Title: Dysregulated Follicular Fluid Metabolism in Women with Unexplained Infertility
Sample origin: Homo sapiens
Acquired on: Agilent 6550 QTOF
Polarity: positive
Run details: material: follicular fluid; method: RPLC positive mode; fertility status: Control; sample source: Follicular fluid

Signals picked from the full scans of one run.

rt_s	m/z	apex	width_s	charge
11	143.0679	5.8e2	29	-
11	194.8560	4.7e2	17	-
13	219.1123	4.5e2	9	-
13	194.8396	3.1e2	15	-
14	145.1010	3.3e2	15	-
15	322.0438	6.6e2	43	-
15	236.1252	5.0e2	9	-
15	240.0503	3.9e2	9	-
15	148.0021	3.5e2	12	-
16	203.0494	4.8e2	32	-
16	215.0145	4.5e2	30	-
16	211.0871	4.1e2	6	-
16	102.9680	3.4e2	13	-
20	146.0715	6.9e2	11	-
20	159.0631	4.9e2	9	-
20	131.0838	4.8e2	10	-
20	150.9821	4.4e2	42	-
20	238.0690	3.7e2	7	-
20	122.0954	3.2e2	12	-
21	119.1041	1.8e3	7	-
21	167.0678	7.4e2	43	-
21	370.7131	4.0e2	11	-
21	111.9822	4.0e2	26	-
21	124.0837	3.9e2	8	-
21	235.1291	3.5e2	15	-
21	392.9850	3.3e2	10	-
22	300.9606	5.2e2	16	-
22	195.0990	5.0e2	4	-
22	302.8249	4.4e2	37	-
22	297.9964	4.0e2	24	-
22	128.9487	3.8e2	12	-
22	258.9258	3.7e2	17	-
22	300.8289	3.7e2	12	-
22	191.1026	3.3e2	13	-
22	320.8921	3.1e2	13	-
23	166.0842	4.6e2	26	-
23	131.9860	4.4e2	13	-
23	281.0897	4.4e2	30	-
23	106.0843	3.8e2	13	-
23	129.0891	3.7e2	11	-
23	244.8662	3.5e2	10	-
23	160.9719	3.4e2	11	-
24	133.9720	9.4e2	27	-
24	188.0635	5.4e2	10	-
24	253.1028	4.3e2	21	-
25	183.9106	4.0e2	8	-
25	145.9974	3.0e2	10	-
26	133.9687	1.0e3	35	-
26	161.0098	5.9e2	14	-
26	167.1041	5.5e2	38	-
26	254.8199	5.1e2	27	-
26	283.2595	4.8e2	43	-
26	310.3070	4.0e2	34	-
26	484.6295	3.7e2	8	-
27	202.0424	1.3e3	27	-
27	237.0628	7.9e2	13	-
27	146.0581	6.8e2	18	-
27	129.9701	5.9e2	41	-
27	262.9262	5.2e2	22	-
27	111.0085	4.8e2	10	-
27	101.0786	4.3e2	17	-
28	189.0179	7.2e2	30	-
28	229.0663	4.9e2	25	-
28	137.1302	4.6e2	22	-
28	120.0297	3.9e2	11	-
28	138.0221	3.4e2	20	-
31	119.0462	1.2e3	9	-
31	143.9571	4.7e2	8	-
31	115.9566	4.3e2	18	-
31	182.0772	4.3e2	14	-
31	258.9650	3.4e2	17	-
33	205.0447	5.1e2	27	-
33	255.1038	3.7e2	24	-
33	319.1183	3.7e2	12	-
34	211.0568	5.9e2	33	-
35	161.0556	6.3e2	6	-
35	165.0521	6.3e2	17	-
35	215.0568	5.5e2	21	-
35	153.0531	5.3e2	19	-
35	114.0548	5.2e2	30	-
35	179.1019	4.3e2	14	-
36	222.1114	7.3e2	33	-
36	227.0126	5.2e2	23	-
36	476.6152	3.5e2	6	-
37	121.0993	5.2e2	27	-
37	160.0018	5.0e2	16	-
37	219.0199	4.1e2	37	-
37	174.9526	4.1e2	12	-
37	149.9433	3.8e2	4	-
37	252.7975	3.5e2	12	-
37	623.0255	3.4e2	23	-
38	126.0546	4.8e2	19	-
38	482.6302	3.6e2	15	-
38	154.1307	3.1e2	9	-
43	189.0336	9.4e2	21	-
43	118.0634	8.2e2	19	-
43	201.0989	5.5e2	17	-
43	179.1046	4.3e2	19	-
43	212.0656	3.3e2	11	-
43	372.7320	3.0e2	27	-
45	119.0570	6.5e2	18	-
45	154.9881	4.5e2	11	-
45	362.8611	3.4e2	13	-
46	137.0675	1.9e3	29	-
46	199.0899	6.1e2	17	-
46	334.9460	5.0e2	9	-
46	158.0175	5.0e2	19	-
46	181.0821	4.7e2	19	-
46	478.6125	4.6e2	14	-
46	304.9058	3.8e2	6	-
46	199.9745	3.5e2	33	-
46	484.6285	2.9e2	8	-
47	131.0833	4.6e2	19	-
47	219.1126	4.5e2	21	-
47	133.0623	3.4e2	18	-
47	542.5870	3.2e2	16	-
48	106.0636	4.9e2	37	-
48	149.9397	4.7e2	14	-
48	135.1149	4.0e2	18	-
48	128.1414	3.1e2	29	-
48	183.9109	3.1e2	11	-
49	173.0517	1.0e3	14	-
49	120.0879	8.8e2	31	-
49	259.0533	8.6e2	16	-
49	213.0696	5.0e2	11	-
49	107.0839	4.9e2	9	-
49	143.0667	4.8e2	9	-
49	253.1039	4.6e2	11	-
49	137.1305	4.0e2	18	-
49	215.0155	4.0e2	11	-
49	225.9560	3.8e2	11	-
49	334.9067	3.7e2	19	-
49	202.1766	3.3e2	11	-
50	146.0586	7.7e2	15	-
50	203.0452	4.9e2	6	-
50	253.0109	4.9e2	43	-
50	254.0842	3.8e2	6	-
50	174.0731	3.4e2	7	-
50	166.0839	3.3e2	8	-
51	175.0876	4.7e2	32	-
51	252.1054	3.5e2	17	-
54	209.1129	5.8e2	16	-
59	123.0413	3.4e3	8	-
59	169.9877	2.8e3	8	-
62	159.0667	1.9e4	22	-
62	300.0431	1.9e4	16	-
62	301.0404	1.7e4	16	-
62	235.0738	1.4e4	17	-
62	230.0973	6.5e3	13	-
67	189.0707	2.0e4	17	-
67	206.0989	4.5e3	18	-
67	162.0734	3.7e3	13	-
67	136.0045	1.9e3	20	-
71	171.1468	1.4e4	11	-
71	132.9031	1.3e4	11	-
71	275.1064	1.1e4	11	-
71	149.0163	1.0e4	11	-
71	220.1147	7.7e3	11	-
71	161.0171	5.3e3	27	-
71	127.0711	4.6e3	22	-
71	243.0805	3.8e3	35	-
71	191.0733	3.6e3	16	-
71	349.0860	3.4e3	19	-
71	256.8173	3.3e3	22	-
71	180.0990	2.8e3	11	-
71	126.0635	1.8e3	16	-
71	190.1046	1.4e3	39	-
74	176.0634	2.0e4	12	-
74	156.0744	9.8e3	24	-
74	162.0481	9.2e3	20	-
74	150.0752	8.8e3	24	-
74	147.0745	8.7e3	24	-
74	143.1520	8.1e3	16	-
74	211.0914	8.1e3	21	-
74	249.0577	6.8e3	16	-
74	398.9819	6.3e3	21	-
74	106.0847	6.1e3	16	-
74	291.0687	5.7e3	12	-
74	110.0695	5.6e3	27	-
74	270.0903	5.5e3	24	-
74	100.0756	5.3e3	32	-
74	126.1261	4.9e3	12	-
74	262.1251	4.5e3	24	-
74	161.1266	4.4e3	19	-
74	171.1101	4.2e3	21	-
74	133.0299	4.2e3	21	-
74	164.0272	4.1e3	16	-
74	302.1174	3.9e3	16	-
74	151.0465	3.9e3	28	-
74	198.0821	3.6e3	12	-
74	192.1198	3.6e3	28	-
74	243.0452	3.6e3	16	-
74	278.1562	3.4e3	28	-
74	316.1325	3.3e3	16	-
74	117.1371	3.1e3	16	-
74	112.1108	2.8e3	32	-
74	178.9907	2.5e3	27	-
74	197.0981	2.5e3	20	-
74	285.1280	2.4e3	21	-
74	228.1561	2.1e3	16	-
78	345.0103	1.4e4	12	-
78	271.1112	1.3e4	16	1
78	129.0641	1.3e4	21	-
78	185.1126	9.9e3	17	-
78	321.1266	8.7e3	17	1
78	227.0770	7.6e3	21	-
78	157.0796	7.1e3	21	-
78	232.9826	7.1e3	24	-
78	258.1666	6.5e3	17	-
78	156.1359	5.5e3	35	-
78	160.0537	5.5e3	28	-
78	211.1278	5.4e3	12	-
78	150.0563	4.9e3	24	-
78	352.1603	4.7e3	16	-
78	178.0833	4.2e3	32	-
78	197.0760	4.0e3	24	-
78	128.0792	3.6e3	20	-
78	225.1072	3.6e3	28	-
78	148.1312	3.3e3	17	-
78	171.0607	3.3e3	27	-
78	267.1177	3.2e3	25	-
78	144.9913	3.0e3	16	-
78	209.1130	2.3e3	25	-
78	215.0508	2.2e3	16	-
78	147.1113	2.1e3	32	-
78	243.1167	1.9e3	28	-
78	165.0527	1.4e3	37	-
78	216.1213	1.3e3	25	-
78	225.0713	1.2e3	28	-
78	253.1038	1.2e3	35	-
83	173.0759	1.9e4	28	1
83	160.1307	1.2e4	20	-
83	205.0941	1.1e4	28	-
83	118.0636	9.8e3	32	-
83	129.1007	8.4e3	28	-
83	323.0285	8.3e3	20	-
83	174.1462	6.8e3	25	-
83	159.1108	6.7e3	28	-
83	121.0379	6.3e3	24	-
83	104.0687	4.4e3	27	-
83	276.1408	4.2e3	28	-
83	131.0486	4.0e3	20	-
83	294.1510	3.6e3	21	-
83	186.1464	3.4e3	24	-
83	306.8481	3.3e3	16	-
83	170.0577	3.0e3	32	-
83	123.1150	2.9e3	27	-
83	206.0627	2.8e3	25	-
83	121.0630	2.6e3	44	-
83	149.0583	2.5e3	25	-
83	210.9881	2.3e3	21	-
83	215.0132	2.3e3	21	-
83	184.0930	2.3e3	32	-
83	213.1057	2.1e3	32	-
83	215.1241	2.0e3	27	-
83	310.1252	1.6e3	25	-
83	148.0945	1.6e3	20	-
83	244.1136	1.5e3	25	-
83	295.1124	1.2e3	32	-
83	250.1607	9.0e2	16	-
86	127.0222	1.6e4	252	-
86	185.0634	1.5e4	106	-
86	112.0746	1.3e4	28	-
86	355.0001	9.1e3	16	-
86	188.0331	8.5e3	49	1
86	222.1094	8.4e3	20	-
86	194.1148	8.0e3	28	-
86	253.0025	7.9e3	23	-
86	167.0548	7.8e3	24	-
86	152.0680	7.3e3	27	-
86	143.0790	7.2e3	16	-
86	144.0783	6.8e3	32	-
86	142.9366	6.2e3	21	-
86	186.1101	4.7e3	25	-
86	119.0264	4.6e3	303	-
86	184.0617	4.4e3	16	-
86	124.0839	4.1e3	27	-
86	128.0224	3.7e3	252	-
86	328.1713	3.5e3	25	-
86	154.0838	3.5e3	28	-
86	102.0509	3.1e3	25	-
86	127.5554	2.5e3	36	-
86	140.0712	2.5e3	16	-
86	132.0433	2.5e3	25	-
86	229.1149	2.4e3	20	-
86	119.0690	2.3e3	32	-
86	237.0276	2.0e3	32	-
86	107.5427	1.9e3	164	-
86	255.1178	1.8e3	28	-
86	192.0653	1.8e3	20	-
86	156.0315	1.8e3	21	-
86	114.0145	1.8e3	41	-
86	197.0301	1.7e3	16	-
86	333.1044	1.7e3	28	-
86	140.0530	1.6e3	16	-
86	119.0473	1.5e3	112	-
86	254.9957	1.4e3	32	-
86	141.0377	1.4e3	57	-
86	105.0330	1.3e3	16	-
86	230.1362	1.1e3	24	-
86	145.0317	1.1e3	55	-
86	118.9919	1.0e3	78	-
91	201.0405	1.6e4	29	1
91	124.0487	1.3e4	25	-
91	173.1262	1.1e4	24	-
91	203.1470	1.0e4	20	-
91	130.0626	7.8e3	20	1
91	194.9616	6.8e3	23	-
91	266.1563	5.7e3	21	-
91	142.0840	4.0e3	24	-
91	110.0952	3.3e3	20	-
91	333.0186	3.3e3	20	-
91	151.0817	3.0e3	32	-
91	157.0148	2.9e3	45	-
91	197.1146	2.8e3	16	-
91	296.1316	2.8e3	24	-
91	329.1534	2.8e3	32	-
91	256.1135	2.5e3	32	-
91	209.0854	2.5e3	29	-
91	103.0376	2.4e3	16	-
91	200.1256	2.3e3	25	-
91	229.0942	2.3e3	20	-
91	170.1150	2.1e3	37	-
91	254.1098	2.1e3	23	-
91	155.0794	2.1e3	25	-
91	128.0430	2.1e3	25	-
91	178.0612	2.0e3	23	-
91	311.0437	2.0e3	20	-
91	180.0644	2.0e3	40	-
91	316.9839	1.7e3	21	-
91	134.1149	1.6e3	28	-
91	150.9405	1.4e3	46	-
91	322.9988	1.4e3	27	-
91	254.0013	1.3e3	23	-
91	112.9969	1.1e3	20	-
91	133.9839	9.3e2	44	-
91	157.9731	8.1e2	98	-
95	247.1050	1.1e4	35	-
95	137.0689	1.0e4	20	-
95	172.0686	9.9e3	23	-
95	159.0887	7.9e3	27	-
95	201.0998	6.5e3	23	-
95	138.0636	5.1e3	16	-
95	176.1248	4.0e3	20	-
95	139.0327	3.7e3	25	-
95	265.0211	3.2e3	29	-
95	235.1160	2.9e3	23	-
95	199.1045	2.9e3	53	-
95	229.1383	2.9e3	16	-
95	126.0896	2.7e3	16	-
95	375.0237	2.6e3	25	-
95	157.0952	2.4e3	14	-
95	125.0689	2.3e3	48	-
95	313.0338	2.1e3	29	-
95	323.0612	2.0e3	20	-
95	163.0384	1.9e3	37	-
95	219.0206	1.9e3	31	-
95	102.1261	1.9e3	44	-
95	176.0680	1.8e3	16	-
95	146.9933	1.7e3	29	-
95	155.1150	1.7e3	27	-
95	276.9756	1.4e3	38	-
95	230.0956	1.4e3	25	-
95	360.9464	1.3e3	25	-
95	335.0153	1.2e3	23	-
95	206.1352	1.1e3	29	-
95	148.0391	1.0e3	14	-
95	192.1565	1.0e3	16	-
95	226.1047	9.8e2	25	-
95	134.0684	9.7e2	21	-
95	133.9692	8.8e2	51	-
99	169.0947	1.1e4	38	-
99	172.0374	2.6e3	32	-
99	141.9567	2.0e3	221	-
99	189.9688	1.1e3	91	-
99	184.0257	9.6e2	86	-
103	193.1523	1.2e3	13	-
103	187.0022	1.0e3	43	-
106	114.9824	2.2e3	236	-
106	243.1798	1.3e3	13	-
106	128.9976	1.1e3	177	-
106	169.9878	8.7e2	144	-
106	133.0632	7.7e2	13	-
108	140.0664	9.2e3	16	1
108	221.1830	7.9e3	15	1
108	148.9427	3.3e3	268	-
108	156.0389	3.1e3	15	-
108	155.9721	6.5e2	27	-
112	257.1438	1.9e3	16	-
112	256.0910	1.0e3	20	-
112	246.1774	7.9e2	16	-
112	126.9659	4.5e2	11	-
115	235.1619	3.4e3	20	-
115	255.0443	1.8e3	189	-
115	205.0642	7.1e2	25	-
115	128.1414	6.0e2	24	-
115	136.9281	5.8e2	28	-
115	322.0447	4.3e2	22	-
117	184.0708	8.1e3	22	-
117	148.5302	1.5e3	24	-
